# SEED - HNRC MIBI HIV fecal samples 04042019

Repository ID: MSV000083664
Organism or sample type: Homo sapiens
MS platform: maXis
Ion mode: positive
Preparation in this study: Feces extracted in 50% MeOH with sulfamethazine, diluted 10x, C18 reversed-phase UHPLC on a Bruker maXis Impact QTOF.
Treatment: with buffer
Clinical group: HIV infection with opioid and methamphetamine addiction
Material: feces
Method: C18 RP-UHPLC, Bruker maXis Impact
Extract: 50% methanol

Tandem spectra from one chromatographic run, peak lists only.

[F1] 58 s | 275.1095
275.1093/999
217.1011/221
210.0780/115
228.0897/45
246.0995/42

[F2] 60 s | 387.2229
216.0967/999
172.1324/169
217.0979/134
154.1195/66
137.0978/41
216.0501/29

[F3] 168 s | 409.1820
407.1890/999
349.1832/359
350.1868/63
351.1886/16

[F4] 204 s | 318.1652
241.0984/999
150.0556/902
150.0911/892
136.0775/870
274.1532/817

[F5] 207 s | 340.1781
89.0597/999
340.1785/536
133.0849/486
164.0714/468
189.0434/222
136.0728/218
337.6752/204
177.1104/194
233.0616/188
124.0773/174

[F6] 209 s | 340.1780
89.0600/999
340.1746/690
103.0397/404
323.1198/395
145.0184/368
122.0597/363

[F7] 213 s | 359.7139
205.1312/999
133.0857/465
89.0583/449
177.1135/315
178.1200/211
176.1042/142
233.0670/121
102.0650/116
145.0154/95
206.1268/81
161.0630/72
144.0778/72
251.0794/61
277.0945/61
207.0534/55
164.0746/54
321.1294/53
80.0532/51
90.0631/51
174.0673/51

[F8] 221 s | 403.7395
89.0585/999
133.0850/622
177.1125/185
103.0378/150
221.1384/101
189.0432/90
125.0615/86
277.0964/86
102.0678/81
134.0885/79
188.1089/77
166.0835/72
157.0972/70

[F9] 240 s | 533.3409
133.0861/999
89.0597/810
177.1109/470
144.0751/200
166.0889/163
124.0800/147
129.1006/119
102.0676/100
516.2726/81
530.3538/78
120.0781/66
103.0375/65
188.1025/55
221.1352/55
131.0823/55
155.0999/54
164.0652/53

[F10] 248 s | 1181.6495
591.3282/999
592.3314/360
343.1715/106
593.3354/88
467.2490/34
344.1747/17
468.2562/15
466.2424/13
594.3383/11

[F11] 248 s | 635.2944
387.1361/999
343.1701/737
635.2949/500
512.2228/494
365.1555/407
515.2368/350
344.1749/294
613.3071/291
591.3212/290
388.1380/231
592.3316/231
366.1594/176
133.0890/167
513.2227/149
490.2439/129
389.1502/129
177.1131/122
468.2288/121
516.2411/121
614.3116/119
345.1564/113
615.3084/95
633.3483/86
466.2457/82
120.0823/68
155.0990/67
325.1561/62
491.2374/57

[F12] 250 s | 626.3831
623.0401/999
624.0411/279
541.0166/110
466.2392/49
133.0866/40
622.0382/39
467.2453/38
559.0276/36
479.0002/30
89.0610/28
301.1573/23
477.9948/21
542.0152/20
591.3200/20
414.9816/18
560.0312/18
540.0065/17
129.1024/17
476.9984/17
393.9759/16
468.2551/15
415.9800/14
177.1124/11
506.1966/11
457.0012/11
416.9822/11
120.0814/11
476.0023/11

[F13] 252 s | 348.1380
223.0536/999
180.0478/509
177.0471/263
166.0866/244
152.0524/200
163.0310/193
198.0588/169
136.0764/127
205.0421/98
124.0761/84
148.0764/81
135.0239/79
164.0726/70
178.0354/70
224.0576/65
181.0532/63
106.0654/56
138.0914/52
147.0464/49
182.0513/39
229.1336/38
150.0349/37
199.0639/34
241.1567/34
288.1570/33

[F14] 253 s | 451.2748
430.3317/999
431.3348/492
128.0699/187
432.3383/79
255.2115/35
273.2215/32
129.0728/24
161.1323/23
140.1067/19
274.2259/16
156.1005/16
100.0755/12

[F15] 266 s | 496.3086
398.3429/999
496.3092/773
416.3520/410
399.3464/340
161.1316/163
353.1783/162
417.3560/145
380.3294/137
255.2113/120
381.3306/40
114.0914/34
256.2152/33
159.1162/33
418.3499/31
400.3494/27
151.1481/26
354.1725/25
187.1462/23
119.0846/20
135.1194/20
301.1555/19
124.1118/19
274.2170/17

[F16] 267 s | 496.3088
398.3431/999
496.3095/529
416.3519/445
399.3452/307
255.2095/158
161.1308/157
380.3300/139
353.1781/114
417.3562/89
114.0921/76
124.1123/50
354.1799/39
258.1857/34
467.2194/33
162.1363/32
400.3479/32
165.0538/29
70.0649/29
429.2321/29
256.2129/28
91.0541/26
411.2206/25
273.2265/24
136.0783/24
466.2025/24
312.2007/23
447.2379/23

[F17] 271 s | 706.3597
458.2083/999
706.3606/679
459.2115/311
582.2880/91
460.2137/87
86.0954/82
129.1007/73
120.0791/69
644.0162/60
456.2583/57
591.3223/55
704.3669/47
584.3094/46
343.1666/38
511.2733/35
465.2559/31
227.1011/29
349.1455/28
458.1509/28
102.0538/27
240.1292/27

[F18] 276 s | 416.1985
416.1965/999
356.1776/122
299.1424/115
342.1622/87
357.1862/63
135.1187/55
219.0874/52

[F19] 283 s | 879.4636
879.4664/999
631.3151/585
632.3136/289
633.3258/81
755.3889/40
508.2417/34
756.3934/29
757.3828/25
86.0971/20
155.0716/20
629.3083/18
634.3325/16
507.2444/14
630.3051/13
217.1125/12

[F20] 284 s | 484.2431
359.1620/999
360.1692/172
345.1451/135
346.1500/85
361.1710/71
299.1390/43
362.1774/42
412.2937/41
337.2504/38
240.1343/38

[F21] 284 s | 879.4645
879.4669/999
631.3123/767
632.3126/272
633.3181/121
755.3762/47
507.2290/45
756.3923/38
136.0748/34
508.2307/34
877.4479/31
129.1022/30
629.2966/28
110.0708/25
630.3044/24

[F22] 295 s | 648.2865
525.2165/999
401.1390/932
526.2178/487
400.1352/468
402.1435/250
507.1984/107
133.0851/84
403.1380/60
89.0584/59
383.1314/59
648.2909/52
527.2130/48
528.2176/42
177.1124/37
356.1428/35
102.0659/35
220.9322/34
136.0749/33
254.1499/33
148.0746/33

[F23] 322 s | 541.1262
541.1245/999
539.1097/131
482.1174/92
483.1209/50
497.2124/42
515.2302/39
409.0999/35

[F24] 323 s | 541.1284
541.1276/999
539.1127/178
459.3447/103
482.1129/73
441.3288/72
483.1239/64
484.1102/47

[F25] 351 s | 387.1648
136.9213/999
154.9316/382
305.1090/267
341.1299/161
323.1194/150
172.9414/101
306.1114/52
243.1655/40
225.1503/35
272.8343/32
324.1259/31
138.9201/29
192.8772/28
290.8448/28
307.1079/27
156.9283/25
342.1215/24
190.9513/21
325.1103/18

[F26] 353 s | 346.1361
136.9210/999
288.0406/339
154.9326/317
172.9414/117
320.0083/95
290.0373/76
225.1517/60
305.1064/48
341.1306/44
323.1162/40
289.0396/37
137.9201/34
174.0727/32
322.0049/32
138.9251/30

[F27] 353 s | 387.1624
136.9206/999
154.9315/290
305.1108/211
172.9417/182
341.1274/141
323.1198/124
306.1107/58
138.9184/37
243.1642/35
190.9534/34
261.1847/27

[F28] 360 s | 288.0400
288.0392/999
260.0078/92
225.0382/76
240.0039/52
248.0085/46
184.0719/40
196.0398/36
176.0320/35
218.0351/33
205.0333/33
262.0050/25
220.0314/25
219.0472/25
225.9853/21
225.0760/20
156.0457/18
204.0233/17
214.0010/15
278.0193/15
191.0147/14
212.0121/14

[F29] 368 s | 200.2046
200.2047/999
88.0770/193
102.0910/146
116.1104/93
86.0609/84

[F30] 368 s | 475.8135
133.0875/999
89.0611/540
147.0821/505
177.1151/406
437.2441/375
393.2163/365
191.1087/326
349.1882/325
305.1625/306
451.2388/252
261.1367/186
173.0985/174
239.1527/134
283.1788/129
221.1413/113
394.2218/112
144.0791/101
259.2097/95
166.0929/89
452.2422/88
407.2106/87
199.0981/82
438.2458/79
148.0854/77
102.0690/76
421.2298/74
149.0972/73
235.1383/71

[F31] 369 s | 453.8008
133.0877/999
89.0607/912
147.0823/736
393.2167/656
305.1620/516
437.2429/510
177.1147/443
451.2403/406
349.1889/366
261.1353/363
191.1108/316
173.0985/218
407.2117/170
144.0783/127
259.2087/123
87.0460/123
152.1213/118
452.2385/114
394.2187/106
421.2255/104
134.0904/102
102.0691/102
243.1251/97
121.0653/90
175.1121/89
149.0975/89
306.1662/87
277.1012/84

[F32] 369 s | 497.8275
133.0879/999
89.0612/631
177.1151/430
147.0826/346
481.2707/307
437.2436/305
495.2659/245
349.1903/231
191.1096/219
393.2168/212
259.2115/150
305.1631/149
173.0987/133
451.2390/126
221.1418/111
144.0791/109
87.0449/106
124.0828/98
102.0688/89
407.2130/87
134.0913/85
438.2456/74
166.0924/74
482.2741/71
283.1793/67
239.1520/65
235.1361/65
261.1361/65

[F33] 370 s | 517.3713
133.0900/999
89.0623/663
177.1179/517
481.2779/360
147.0850/329
437.2509/263
191.1127/222
349.1955/217
393.2221/203
144.0814/161
495.2731/155
305.1669/135
166.0947/121
221.1461/119
87.0465/115
173.1025/113
259.2142/108
451.2461/102
102.0704/94
124.0844/81
155.1032/77
283.1852/70
327.2106/66
482.2812/65
134.0932/61
131.0737/57
261.1403/53
407.2187/51

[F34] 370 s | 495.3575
133.0895/999
89.0623/720
147.0854/447
177.1185/408
481.2797/407
437.2504/378
393.2234/254
349.1957/252
191.1129/244
305.1656/204
451.2448/192
221.1464/140
134.0942/110
173.1012/105
144.0813/103
259.2137/102
87.0468/97
124.0845/96
283.1841/88
166.0955/87
102.0694/81
407.2187/81
152.1244/78
235.1396/72
149.1004/69
327.2109/68
438.2542/63
261.1404/63

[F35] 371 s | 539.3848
133.0897/999
89.0625/577
177.1169/532
525.3065/310
481.2791/295
147.0846/285
144.0814/230
437.2510/212
393.2242/189
221.1448/175
349.1956/154
191.1129/133
166.0950/129
155.1042/127
259.2154/119
131.0743/112
87.0469/110
495.2748/107
102.0708/103
173.1025/98
451.2454/95
124.0847/90
188.1082/80
305.1671/76
526.3105/71
371.2387/63
199.1329/61
175.1016/59

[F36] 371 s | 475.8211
133.0897/999
89.0627/824
147.0848/563
177.1177/529
437.2504/522
393.2242/363
191.1126/301
349.1968/297
451.2454/278
305.1693/215
261.1390/197
173.1017/196
259.2151/155
235.1415/149
407.2177/126
87.0462/125
221.1446/98
377.2060/92
438.2553/91
283.1829/88
131.0753/86
239.1553/83
217.1115/76
102.0718/74
175.1018/73
363.1875/72
163.0797/71
350.1985/70

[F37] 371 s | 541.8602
133.0894/999
89.0619/667
177.1170/379
147.0839/288
481.2758/275
525.3027/275
144.0807/211
166.0945/191
437.2490/190
393.2212/176
191.1123/157
221.1452/148
539.2980/145
259.2120/135
495.2719/120
349.1927/115
526.3102/105
124.0837/101
451.2419/97
102.0704/91
305.1667/72
154.1268/68
173.1006/67
131.0723/65
155.1034/60
482.2813/58
87.0460/57
188.1081/57

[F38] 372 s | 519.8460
133.0890/999
89.0620/810
177.1161/531
481.2772/337
147.0845/312
437.2458/225
393.2213/211
191.1111/204
349.1907/175
495.2726/172
166.0945/166
451.2416/156
144.0799/154
221.1466/150
184.0783/149
102.0708/138
305.1674/127
124.0843/110
482.2826/101
173.0994/100
259.2137/94
155.1025/89
407.2105/83
233.1978/74
327.2085/66
265.1704/64
496.2768/61
371.2410/60

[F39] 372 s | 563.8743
133.0888/999
294.2124/707
89.0620/658
177.1168/420
481.2757/235
144.0802/225
525.3029/221
437.2488/197
147.0835/180
166.0948/169
295.2158/152
221.1420/127
393.2191/124
539.2979/107
102.0703/101
134.0930/95
87.0460/90
173.1008/88
191.1127/87
526.3082/83
495.2723/82
259.2139/79
349.1905/74
131.0742/74
124.0857/70
188.1065/68
149.1008/68
451.2463/59

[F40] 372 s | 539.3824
133.0887/999
272.2297/848
90.0575/705
89.0620/638
177.1166/481
525.3049/388
481.2761/307
147.0838/274
144.0810/263
537.3555/252
349.1951/228
437.2477/216
166.0930/214
221.1449/189
393.2211/171
191.1113/145
305.1651/140
87.0459/124
173.1004/123
183.1795/105
134.0932/105
495.2693/98
124.0845/95
273.2348/94
175.1049/89
482.2862/87
283.1832/80
259.2107/77

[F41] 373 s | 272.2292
90.0569/999
95.0875/256
109.1038/102
81.0718/82
85.1033/59
71.0872/45
91.0600/38
67.0557/32
183.1794/32
123.1196/22
83.0881/22
96.0906/17
79.0554/14

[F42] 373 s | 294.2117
294.2111/999
112.0393/226
284.1964/142
266.1868/134
285.2020/122
267.1959/119
95.0872/61
242.1548/60
224.1477/52
259.1716/50
223.1406/46
265.1340/41
128.0069/40
276.2093/39

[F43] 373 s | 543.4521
272.2292/999
90.0570/819
273.2328/175
183.1790/135
109.1036/33
95.0877/31
91.0599/29
254.2182/23
184.1822/19
274.2355/18
85.1031/16
165.1677/12
123.1195/11

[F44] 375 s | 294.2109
294.2111/999
112.0395/218
267.1871/68
266.1815/61
285.1966/47
284.1998/44
242.1550/26
276.2061/24
241.1552/22
223.1434/22
223.1684/18

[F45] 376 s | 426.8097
310.1740/999
266.1835/968
284.1947/843
328.1848/772
90.0560/398
302.2046/347
267.1883/192
223.1400/184
311.1773/174
241.1516/145
272.2259/128
329.1884/104
285.1989/101
346.1973/97
399.2211/87
303.2097/85
259.1611/80
225.1562/77
282.1785/60
243.1663/50
242.1527/48
296.1569/43
254.2164/40
312.1824/39
183.1775/36
266.1464/35
224.1455/34
320.2142/31

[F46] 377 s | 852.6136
316.1912/999
581.3935/576
582.3964/190
310.1748/105
328.1851/95
757.4830/71
399.2237/59
583.3972/40
537.4034/33
758.4891/30
752.5283/29
493.4128/19
272.2269/17
329.1876/15
254.2158/15
311.1778/14
753.5356/14
599.4036/13
311.1313/13
511.4227/12
538.4049/12
400.2261/12
317.1948/11
346.1987/11
587.4109/10

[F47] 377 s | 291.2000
266.1843/999
284.1955/701
223.1394/376
241.1512/192
128.0025/138
282.1807/111
267.1860/104
259.1629/96
264.1669/93
225.1608/91
217.0504/78
90.0559/73
285.2032/66
112.0386/66
95.0865/66
221.1251/61
144.0350/57
72.9592/54
243.1655/53
260.1699/51
142.9856/44
146.0251/42
239.1389/42
257.1483/41
254.2137/40
109.9904/39
235.0606/38
109.1104/38

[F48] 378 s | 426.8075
266.1814/999
310.1722/944
284.1924/897
328.1833/817
90.0556/499
302.2024/342
241.1529/216
223.1390/204
267.1828/197
329.1845/166
285.1957/163
311.1742/159
399.2176/122
259.1586/94
225.1551/91
272.2214/88
346.1936/73
183.1745/59
303.2106/58
282.1738/50
337.2217/46
264.1652/46
243.1666/45
373.2431/44
95.0843/40
85.1024/39
314.1630/33
288.1883/33

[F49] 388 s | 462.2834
462.2819/999
189.1280/165
149.0957/134
128.9544/62
89.0572/55

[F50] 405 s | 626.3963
623.0325/999
626.3963/884
624.0322/314
541.0059/108
622.0342/48
559.0243/36
478.9961/26
540.0015/26
133.0876/26
477.9915/23
542.0134/22
476.9973/19
89.0591/19
393.9711/18
479.9909/17
414.9803/17
455.9909/17
415.9719/16
247.2038/15
394.9698/15
416.9755/14
331.9615/13

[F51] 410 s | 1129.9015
359.2947/999
360.2981/258
341.2842/135
323.2737/45
361.3013/35
342.2874/35
195.1377/29
263.2003/27
149.1320/27
249.1848/27
163.1475/27
209.1531/26
223.1691/24
169.1219/24
245.2266/23
177.1634/22
191.1793/19
237.1846/17
277.2160/16
735.5908/16
699.5717/16
135.1165/15
205.1943/15
753.6019/14
235.1697/12
324.2769/12
231.2104/11
181.1224/11
